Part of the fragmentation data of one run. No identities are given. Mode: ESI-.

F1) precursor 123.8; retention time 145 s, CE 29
61.6 : 100, 79.6 : 89, 104.8 : 6, 123.8 : 33

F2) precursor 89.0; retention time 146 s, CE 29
87.7 : 15, 88.7 : 100

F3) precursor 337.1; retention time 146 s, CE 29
162.9 : 8, 173.0 : 10, 190.8 : 100

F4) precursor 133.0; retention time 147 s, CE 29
114.9 : 2, 132.9 : 100

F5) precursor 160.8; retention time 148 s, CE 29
58.7 : 5, 72.8 : 9, 82.8 : 4, 84.8 : 3, 88.6 : 9, 97.0 : 3, 100.7 : 9, 112.9 : 9, 116.8 : 100, 130.0 : 5, 130.8 : 16, 132.8 : 26, 142.9 : 8, 160.9 : 18

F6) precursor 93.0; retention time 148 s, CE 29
60.9 : 1, 92.8 : 100

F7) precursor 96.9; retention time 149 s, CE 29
52.6 : 3, 96.7 : 100

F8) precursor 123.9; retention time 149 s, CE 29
61.8 : 100, 79.3 : 37, 79.9 : 43, 91.8 : 4, 104.9 : 7, 123.9 : 34

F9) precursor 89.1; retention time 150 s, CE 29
87.8 : 24, 88.8 : 100

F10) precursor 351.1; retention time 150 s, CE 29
112.9 : 10, 175.0 : 4, 230.9 : 8, 249.0 : 100, 250.0 : 6, 333.1 : 23

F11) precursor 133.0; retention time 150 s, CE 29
114.9 : 1, 132.9 : 100

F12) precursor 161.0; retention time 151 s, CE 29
58.8 : 4, 72.8 : 14, 88.7 : 7, 97.0 : 4, 100.7 : 10, 102.8 : 3, 112.9 : 9, 114.9 : 5, 116.8 : 100, 131.0 : 24, 132.9 : 32, 142.1 : 3, 142.8 : 11, 161.0 : 13

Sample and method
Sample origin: Nicotiana tabacum
This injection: material: leaf; method: LC-MS negative ion mode, Thermo LTQ; strain: White Burley
Project: M-CMV infected Nicotiana tabacum
